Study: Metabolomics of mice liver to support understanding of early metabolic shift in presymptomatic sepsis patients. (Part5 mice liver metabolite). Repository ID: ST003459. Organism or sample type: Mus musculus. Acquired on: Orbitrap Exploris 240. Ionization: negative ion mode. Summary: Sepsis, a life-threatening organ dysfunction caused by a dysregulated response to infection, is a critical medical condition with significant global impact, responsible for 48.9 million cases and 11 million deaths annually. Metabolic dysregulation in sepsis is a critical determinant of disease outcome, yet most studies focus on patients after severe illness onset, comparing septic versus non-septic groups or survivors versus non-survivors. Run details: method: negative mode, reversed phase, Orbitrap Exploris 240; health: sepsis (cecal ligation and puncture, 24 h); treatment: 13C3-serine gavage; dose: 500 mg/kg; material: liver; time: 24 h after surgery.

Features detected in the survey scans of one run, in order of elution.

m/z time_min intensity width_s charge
433.948 4.17 3.6e5 6 1
284.025 4.17 3.1e5 5 1
576.283 4.17 2.6e5 3 1
852.300 4.17 2.3e5 4 1
559.181 4.17 1.9e5 4 1
377.151 4.17 1.6e5 4 1
255.960 4.17 1.4e5 5 -
363.107 4.17 1.2e5 4 -
421.948 4.17 1.1e5 6 -
103.920 4.17 1.1e5 7 -
507.037 4.17 1.0e5 4 -
489.199 4.17 1.0e5 4 1
317.021 4.17 9.3e4 5 1
519.038 4.17 9.2e4 4 1
222.988 4.17 8.9e4 5 -
314.114 4.17 8.7e4 4 -
481.165 4.17 8.4e4 4 -
396.076 4.17 8.1e4 5 -
315.167 4.17 8.1e4 4 -
130.087 4.17 8.1e4 5 -
248.023 4.17 7.9e4 5 -
87.925 4.17 7.7e4 6 -
373.076 4.17 7.5e4 5 -
508.184 4.17 7.0e4 4 -
274.023 4.17 7.0e4 5 -
288.995 4.17 6.7e4 5 -
937.390 4.17 6.4e4 3 -
217.004 4.17 5.8e4 4 -
293.008 4.17 5.7e4 6 -
319.036 4.17 5.2e4 6 -
220.991 4.18 2.7e5 5 -
219.081 4.18 1.2e5 4 -
377.089 4.18 1.0e5 5 -
89.941 4.18 9.0e4 5 -
403.087 4.18 8.2e4 4 1
387.943 4.18 7.8e4 5 1
523.032 4.18 6.0e4 5 1
429.090 4.18 5.4e4 5 -
419.082 4.18 5.3e4 4 -
254.952 4.19 1.2e5 7 -
266.978 4.19 1.1e5 7 -
475.095 4.19 1.1e5 6 -
317.998 4.19 6.9e4 5 -
299.007 4.19 6.1e4 6 -
256.949 4.19 5.7e4 7 -
307.969 4.19 5.3e4 5 -
342.997 4.20 2.8e5 4 -
389.003 4.20 1.4e5 4 -
447.131 4.20 9.5e4 3 -
332.969 4.20 7.2e4 7 -
213.918 4.20 7.0e4 9 -
235.076 4.20 6.9e4 5 -
102.949 4.21 3.7e5 8 -
162.839 4.21 2.4e5 10 -
160.842 4.21 2.4e5 4 -
136.910 4.21 1.8e5 4 -
126.881 4.21 1.8e5 9 -
170.871 4.21 1.5e5 11 -
128.878 4.21 1.2e5 9 -
349.868 4.21 1.1e5 10 1
172.868 4.21 9.8e4 11 -
326.830 4.21 6.3e4 3 -
318.131 4.21 5.6e4 3 -
149.887 4.21 5.3e4 3 -
362.042 4.23 1.5e5 4 1
352.013 4.23 1.3e5 3 -
162.893 4.23 5.7e4 12 -
317.044 4.23 5.3e4 3 -
341.984 4.24 8.9e4 4 -
234.927 4.24 8.4e4 2 -
360.062 4.24 6.9e4 3 -
343.981 4.24 5.3e4 4 -
274.974 4.26 2.9e5 3 -
264.945 4.26 1.8e5 3 -
130.051 4.26 1.7e5 4 -
233.931 4.26 1.5e5 136 1
279.954 4.26 1.3e5 3 -
234.956 4.26 1.3e5 3 -
310.950 4.26 7.3e4 3 -
325.959 4.26 7.0e4 3 -
275.919 4.26 6.4e4 10 -
266.942 4.26 6.2e4 3 -
300.921 4.26 5.3e4 4 -
88.040 4.26 5.2e4 4 -
239.903 4.27 1.6e5 12 -
380.886 4.27 9.3e4 3 -
257.914 4.27 8.8e4 11 -
286.189 4.28 3.5e5 3 1
173.093 4.28 5.3e4 3 -
229.874 4.31 2.1e5 10 -
221.843 4.31 1.3e5 8 -
303.914 4.31 9.8e4 10 -
129.867 4.31 9.3e4 6 -
359.157 4.31 5.4e4 3 -
226.900 4.31 5.3e4 10 -
465.787 4.32 8.8e4 8 -
231.871 4.32 8.3e4 10 -
102.949 4.33 3.2e5 3 -
155.874 4.33 2.0e5 6 -
180.900 4.33 1.9e5 6 -
